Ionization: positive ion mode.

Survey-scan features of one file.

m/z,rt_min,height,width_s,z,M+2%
158.964,0.41,9.1e1,19,-,-
113.968,0.57,5.7e1,13,-,-
413.861,0.70,1.3e2,3,-,-
202.971,0.70,1.0e2,3,-,-
415.860,0.70,7.6e1,4,-,-
444.813,0.70,6.6e1,3,-,-
110.006,0.71,7.5e2,3,-,-
182.962,0.71,3.0e2,4,-,-
111.014,0.71,2.9e2,5,-,-
112.011,0.71,2.8e2,5,1,-
200.971,0.71,2.7e2,4,-,-
254.937,0.71,2.4e2,3,-,-
213.914,0.71,2.1e2,3,-,-
224.988,0.71,1.4e2,3,-,-
225.984,0.71,1.4e2,3,-,-
638.838,0.71,1.3e2,3,-,-
184.963,0.71,1.1e2,4,-,-
183.965,0.71,1.1e2,4,-,-
231.920,0.71,1.1e2,3,-,-
268.942,0.71,9.6e1,3,-,-
255.938,0.71,9.4e1,4,-,-
669.794,0.71,8.6e1,3,-,-
672.785,0.71,8.0e1,3,-,-
383.908,0.71,7.4e1,3,-,-
223.986,0.72,3.2e2,4,-,-
140.965,0.72,2.7e2,5,-,-
640.845,0.72,1.2e2,3,-,-
231.924,0.72,1.1e2,5,-,-
151.038,0.72,1.1e2,5,-,-
670.789,0.72,7.8e1,3,-,-
215.913,0.72,5.3e1,4,-,-
114.992,0.73,1.3e2,4,-,-
128.024,0.73,1.3e2,4,-,-
141.964,0.73,1.2e2,6,-,-
214.912,0.73,1.0e2,4,-,-
112.973,0.73,1.0e2,4,-,-
780.583,0.77,1.0e2,3,-,-
1030.437,0.77,1.0e2,3,-,-
526.725,0.78,3.6e2,3,-,-
442.773,0.78,2.6e2,4,-,-
626.655,0.78,2.2e2,3,-,-
291.846,0.78,1.3e2,3,-,-
694.631,0.78,1.3e2,3,-,-
778.584,0.78,1.3e2,3,-,-
444.771,0.78,1.1e2,3,-,-
864.532,0.78,9.6e1,4,-,-
358.819,0.78,8.8e1,3,-,-
207.893,0.78,7.7e1,3,-,-
1198.345,0.78,6.9e1,2,-,-
1454.223,0.78,5.1e1,3,-,-
542.696,0.79,1.5e3,3,1,54
458.744,0.79,1.2e3,3,-,-
122.926,0.79,9.9e2,3,-,-
710.608,0.79,2.4e2,3,-,-
546.699,0.79,2.2e2,4,-,-
878.511,0.79,2.1e2,3,-,-
528.726,0.79,1.5e2,3,-,-
294.837,0.79,1.4e2,3,-,-
966.462,0.79,1.1e2,3,-,-
700.593,0.79,1.0e2,2,-,-
868.499,0.79,1.0e2,2,-,-
1032.438,0.79,9.6e1,3,-,-
190.913,0.79,9.3e1,3,-,-
954.461,0.79,9.0e1,2,1,-
1040.417,0.79,8.4e1,2,-,-
376.792,0.79,8.2e1,3,-,-
870.499,0.79,8.2e1,2,-,-
1304.250,0.79,8.1e1,2,-,-
1294.275,0.79,7.8e1,2,-,-
1384.227,0.79,7.2e1,2,-,-
1386.226,0.79,6.9e1,3,-,-
210.882,0.79,5.8e1,2,-,-
1175.350,0.79,5.7e1,2,-,-
1544.148,0.79,5.2e1,2,-,-
1166.352,0.79,5.2e1,3,-,-
290.835,0.80,2.9e3,3,-,-
206.877,0.80,1.7e3,3,-,-
292.837,0.80,1.1e3,3,-,-
208.882,0.80,6.3e2,3,-,-
460.743,0.80,5.9e2,3,-,-
632.612,0.80,3.0e2,2,-,-
374.794,0.80,2.5e2,3,-,-
124.928,0.80,2.2e2,4,-,-
548.665,0.80,2.2e2,2,-,-
880.512,0.80,2.0e2,3,-,-
1132.370,0.80,1.5e2,3,-,-
720.565,0.80,6.9e1,3,-,-
1036.414,0.80,6.6e1,4,-,-
1202.345,0.80,6.3e1,3,-,-
448.727,0.80,6.6e1,3,-,-
185.032,0.82,3.2e2,2,-,-
171.018,0.82,2.7e2,2,-,-
222.027,0.82,2.0e2,2,-,-
174.895,0.83,1.6e2,5,-,-
184.072,0.83,1.4e2,4,-,-
105.117,0.83,8.2e1,3,-,-
258.104,0.84,1.1e2,3,-,-
148.062,0.85,4.2e2,4,-,-
130.052,0.85,3.6e2,4,-,-
104.075,0.85,1.2e2,2,-,-
102.061,0.85,1.2e2,3,-,-
147.079,0.86,2.3e2,4,-,-
215.016,0.86,8.5e1,4,-,-
219.023,0.88,1.9e2,4,-,-
455.092,0.89,4.5e2,3,-,-
138.057,0.90,3.6e2,3,-,-
116.074,0.92,3.5e2,3,-,-
384.068,0.93,1.5e2,5,-,-
382.062,0.94,8.9e2,5,-,-
543.097,0.94,8.9e2,3,-,-
723.149,0.94,3.7e2,3,1,-
365.090,0.94,3.1e2,4,-,-
127.043,0.94,2.3e2,4,-,-
1065.230,0.94,1.6e2,3,-,-
712.147,0.94,1.3e2,2,2,-
123.060,0.94,1.1e2,2,-,-
558.050,0.94,8.6e1,3,-,-
325.099,0.95,5.0e2,3,-,-
276.110,0.95,4.0e2,4,-,-
335.050,0.95,3.6e2,3,1,-
738.100,0.95,2.4e2,3,1,-
163.060,0.95,1.0e2,3,-,-
261.031,0.95,7.9e1,3,-,-
441.077,0.95,6.1e1,3,-,-
1080.181,0.95,5.5e1,3,-,-
348.056,0.96,6.4e2,2,-,-
383.062,0.96,5.9e2,4,1,-
576.061,0.96,1.4e2,3,1,-
396.021,0.96,1.1e2,6,-,-
514.101,0.96,7.1e1,4,-,-
414.027,0.96,6.4e1,3,-,-
275.986,0.96,8.8e1,4,-,-
776.063,0.96,5.5e1,4,1,-
837.064,0.97,6.9e1,5,-,-
859.067,0.97,6.2e1,2,-,-
516.973,0.98,7.4e1,4,-,-
494.986,0.99,5.9e1,5,1,-
118.091,1.01,1.0e2,6,-,-
118.089,1.02,7.5e1,5,-,-
277.965,1.12,9.9e1,10,-,-
322.957,1.12,5.5e1,9,-,-
276.108,1.14,5.9e1,3,-,-
141.961,1.24,5.5e1,6,-,-
118.091,1.27,1.1e2,4,-,-
348.056,1.29,6.1e2,2,1,-
146.094,1.29,5.1e1,2,-,-
185.008,1.33,8.1e1,6,-,-
141.960,1.40,6.0e1,3,-,-
150.060,1.42,1.1e2,6,-,-
133.037,1.42,6.9e1,6,-,-
461.946,1.46,9.3e1,3,-,-
169.012,1.47,2.5e2,3,1,-
242.985,1.47,1.6e2,3,-,-
449.950,1.47,1.4e2,2,-,-
125.027,1.47,7.4e1,4,-,-
113.029,1.47,7.0e1,3,-,-
143.038,1.47,6.9e1,4,-,-
141.023,1.47,6.0e1,3,-,-
393.964,1.48,2.8e2,3,-,-
157.015,1.48,5.1e1,3,-,-
437.956,1.49,2.5e2,3,-,-
438.957,1.49,2.2e2,3,-,-
129.021,1.49,1.9e2,3,-,-
139.006,1.49,1.7e2,4,-,-
111.014,1.49,5.7e1,4,-,-
409.000,1.50,7.3e1,3,-,-
130.053,1.57,5.4e1,5,-,-
165.056,1.63,1.8e2,9,-,-
123.048,1.66,2.0e2,9,1,-
322.070,1.68,6.4e1,6,-,-
141.964,1.74,8.4e1,21,-,-
158.964,1.80,7.6e1,24,-,-
113.040,1.83,6.1e1,4,-,-
165.055,1.86,3.2e2,4,1,-
147.048,1.86,6.6e1,3,-,-
182.078,1.87,4.4e2,4,1,-
136.078,1.87,1.8e2,4,-,-
123.049,1.87,7.4e1,5,-,-
307.070,1.88,2.2e2,4,2,-
613.119,1.88,1.1e2,4,-,-
484.093,1.88,7.0e1,5,-,-
407.982,1.88,6.0e1,2,-,-
141.961,1.92,6.1e1,6,-,-
132.104,1.95,3.1e2,3,1,-
348.057,1.95,2.5e2,3,-,-
270.102,1.97,5.4e1,4,-,-
269.103,1.98,3.2e2,3,-,-
136.065,1.98,2.4e2,3,1,-
132.102,2.04,4.7e2,3,-,-
152.058,2.05,1.3e2,3,-,-
334.150,2.12,6.0e1,3,-,-
538.093,2.31,7.6e1,3,-,-
130.971,2.40,6.5e1,46,-,-
219.963,2.52,6.9e1,3,-,-
167.090,2.55,1.3e2,3,-,-
121.090,2.56,9.5e1,3,-,-
141.961,2.63,5.2e1,5,-,-
220.115,2.71,2.1e2,3,-,-
128.957,2.75,6.0e1,45,-,-
128.958,2.89,5.1e1,5,-,-
474.150,2.92,2.1e2,3,-,-
141.963,2.97,5.9e1,54,-,-
113.969,3.00,7.7e1,130,-,-
128.957,3.01,5.5e1,34,-,-
501.099,3.05,5.6e1,3,-,-
235.139,3.10,6.5e1,3,-,-
130.973,3.11,6.3e1,6,-,-
448.171,3.15,2.8e2,3,1,-
188.069,3.20,4.6e2,3,1,-
205.095,3.20,1.7e2,5,-,-
338.072,3.30,7.3e1,4,1,-
231.166,3.36,9.8e1,3,-,-
128.955,3.40,5.4e1,10,-,-
130.973,3.45,6.2e1,5,-,-
611.124,3.51,6.4e1,3,-,-
581.110,3.60,3.5e3,3,1,11
580.105,3.61,8.2e1,3,-,-
563.108,3.61,7.9e1,3,-,-
130.971,3.70,7.9e1,65,-,-
128.958,3.73,5.6e1,4,-,-
595.127,3.78,1.4e2,3,1,-
603.095,3.80,5.1e1,2,-,-
583.122,3.81,3.6e2,3,-,-
580.103,3.86,9.8e1,8,-,-
603.089,3.86,5.7e1,5,1,-
581.111,3.86,3.9e3,7,1,-
563.107,3.86,9.9e1,7,-,-
634.022,3.86,8.4e1,4,-,-
245.183,3.87,7.8e1,3,-,-
565.116,3.89,3.7e3,3,1,11
547.107,3.89,8.8e1,3,-,-
233.079,3.90,6.8e1,2,-,-
612.127,3.92,2.3e3,3,1,-
610.118,3.92,1.8e2,4,-,-
665.041,3.92,1.7e2,3,-,-
1274.122,3.92,6.5e1,4,1,-
633.104,3.92,6.2e1,3,-,-
664.026,3.93,1.8e2,3,-,-
449.087,3.93,1.4e2,4,-,-
609.103,3.93,7.8e1,3,-,-
130.973,3.94,5.3e1,4,-,-
130.969,3.97,6.1e1,8,-,-
595.132,4.00,2.4e2,2,1,-
355.052,4.00,9.4e1,3,-,-
337.041,4.01,6.2e2,5,1,-
581.119,4.01,6.9e1,6,-,-
565.117,4.06,3.3e3,3,1,-
245.183,4.06,7.9e1,3,-,-
547.113,4.07,8.2e1,3,1,-
340.061,4.08,3.8e2,3,1,-
437.972,4.08,8.5e1,2,-,-
730.998,4.08,5.4e1,3,-,-
611.131,4.09,9.2e1,4,-,-
449.082,4.12,1.3e3,3,1,7
618.026,4.15,8.7e1,3,-,-
619.036,4.15,7.6e1,2,-,-
565.111,4.16,4.9e3,3,-,-
566.125,4.16,1.9e3,4,1,7
592.078,4.16,6.0e1,3,2,-
547.114,4.17,1.9e2,5,1,-
1182.125,4.17,6.6e1,3,-,-
664.033,4.17,6.6e1,2,1,-
113.969,4.24,7.4e1,15,-,-
236.176,4.26,3.7e2,2,-,-
596.133,4.29,2.8e3,3,1,7
433.092,4.29,2.7e2,3,1,-
648.033,4.29,2.2e2,3,-,-
649.041,4.29,1.8e2,3,-,-
338.076,4.33,8.0e1,3,-,-
480.199,4.35,2.7e2,3,1,-
757.144,4.39,3.3e3,3,1,12
760.143,4.39,1.4e2,2,-,-
565.126,4.39,1.2e2,4,1,-
596.137,4.39,8.2e1,5,-,-
787.152,4.42,2.7e3,3,1,14
626.141,4.42,2.5e3,4,1,-
678.043,4.42,1.6e2,3,-,-
679.049,4.42,1.4e2,3,1,-
647.124,4.42,7.9e1,4,-,-
1302.145,4.42,7.0e1,3,1,54
483.217,4.43,7.4e1,3,-,-
480.197,4.46,2.4e2,3,1,-
141.963,4.46,5.2e1,36,-,-
482.220,4.51,1.4e2,2,-,-
683.100,4.53,3.9e2,3,1,-
130.971,4.56,7.3e1,33,-,-
433.095,4.57,2.7e2,4,1,-
130.974,4.60,6.0e1,7,-,-
347.150,4.63,5.4e1,3,-,-
503.165,4.65,3.3e2,5,-,-
339.062,4.65,9.7e1,5,-,-
593.118,4.65,7.0e1,5,-,-
323.114,4.65,6.3e1,3,-,-
503.161,4.66,3.1e2,4,-,-
520.164,4.66,8.2e1,4,1,-
128.956,4.66,6.5e1,39,-,-
757.148,4.67,1.8e2,3,1,-
787.149,4.68,6.5e1,4,-,-
463.100,4.71,2.5e2,3,1,-
449.084,4.74,1.8e2,3,1,-
339.063,4.74,6.0e1,4,-,-
801.168,4.85,4.3e3,3,1,13
854.073,4.85,6.8e1,4,-,-
741.150,4.86,2.8e3,3,1,13
771.155,4.87,7.0e3,4,1,12
493.106,4.87,3.0e2,3,1,-
331.069,4.87,2.8e2,3,1,-
825.066,4.88,1.2e2,3,-,-
824.074,4.88,9.5e1,3,-,-
793.141,4.88,7.5e1,4,-,-
655.146,4.90,2.1e2,2,1,-
347.064,4.91,6.1e1,5,-,-
515.124,4.95,1.6e2,3,1,-
113.970,4.97,7.6e1,55,-,-
639.151,5.03,8.7e2,3,1,11
609.141,5.07,5.9e1,3,-,-
578.125,5.10,1.0e2,3,1,-
741.153,5.12,3.2e2,3,1,12
625.139,5.12,1.5e2,4,-,-
130.971,5.15,6.8e1,35,-,-
801.155,5.16,6.5e1,3,-,-
771.157,5.17,2.6e2,3,1,-
111.024,5.18,5.2e1,55,-,-
353.074,5.23,2.0e2,3,-,-
859.126,5.26,2.1e2,4,1,-
493.095,5.29,3.5e3,3,1,-
985.185,5.29,5.2e2,3,1,-
1038.100,5.29,1.1e2,5,1,-
588.046,5.29,9.7e1,3,-,-
492.099,5.30,9.0e1,4,-,-
592.011,5.30,6.2e1,3,-,-
463.099,5.32,2.2e2,3,-,-
214.181,5.34,5.8e1,5,-,-
130.971,5.38,7.0e1,22,-,-
141.962,5.46,5.8e1,17,-,-
493.106,5.51,3.4e2,4,-,-
719.167,5.53,4.2e2,3,1,14
689.161,5.54,3.3e2,5,1,14
515.123,5.54,1.2e2,3,1,-
659.159,5.63,6.8e1,2,1,-
801.167,5.67,2.0e2,3,1,-
689.161,5.72,3.7e2,3,1,11
411.020,5.78,1.9e2,4,1,-
579.098,5.80,5.2e1,4,-,-
557.132,5.83,1.5e2,3,-,-
113.969,5.85,7.6e1,55,-,-
699.150,6.05,7.9e1,4,-,-
130.972,6.05,6.8e1,19,-,-
128.956,6.11,6.6e1,56,-,-
158.964,6.15,1.4e2,256,1,-
689.161,6.15,7.0e1,5,1,-
141.963,6.15,5.9e1,8,-,-
130.971,6.21,7.8e1,53,-,-
113.968,6.26,6.7e1,9,-,-
186.958,6.32,5.1e1,12,-,-
801.171,6.39,1.0e2,4,-,-
761.175,6.40,7.6e2,4,1,13
801.162,6.40,1.3e2,5,-,-
557.131,6.41,3.5e2,4,1,10
796.210,6.41,1.7e2,4,1,-
128.954,6.46,5.8e1,4,-,-
141.962,6.55,5.3e1,6,-,-
128.956,6.61,6.5e1,24,-,-
141.967,6.64,5.4e1,6,-,-
186.959,6.88,5.3e1,29,-,-
113.969,7.04,7.5e1,195,-,-
128.956,7.04,6.1e1,13,-,-
130.971,7.04,7.5e1,61,-,-
331.067,7.08,3.5e2,6,1,-
331.071,7.09,3.2e2,6,1,-
527.127,7.10,1.6e2,4,1,-
351.203,7.15,2.3e2,5,-,-
364.123,7.15,1.2e2,4,1,-
383.134,7.15,7.7e1,4,-,-
293.203,7.16,2.5e2,5,1,-
351.199,7.16,2.3e2,3,-,-
710.324,7.16,1.4e2,4,-,-
276.200,7.16,8.4e1,5,-,-
275.192,7.17,4.0e2,5,-,-
195.138,7.17,1.3e2,5,-,-
711.328,7.17,1.1e2,3,-,-
266.052,7.18,6.4e1,6,-,-
186.958,7.30,5.2e1,9,-,-
527.125,7.31,1.0e2,3,1,-
158.963,7.35,1.5e2,82,-,-
307.077,7.59,9.0e1,4,-,-
266.057,7.59,7.4e1,6,-,-
714.354,7.60,1.9e2,5,1,24
295.217,7.61,2.7e2,6,1,-
353.215,7.61,2.6e2,5,-,-
195.137,7.61,2.0e2,6,-,-
149.135,7.61,6.8e1,6,-,-
366.136,7.61,6.7e1,5,-,-
354.224,7.61,6.5e1,4,-,-
307.081,7.62,9.6e1,4,-,-
179.141,7.69,2.5e2,5,1,-
269.078,7.69,9.1e1,4,1,78
238.061,7.70,1.1e2,6,-,-
197.153,7.70,7.7e1,6,-,-
279.084,7.70,8.5e1,5,-,-
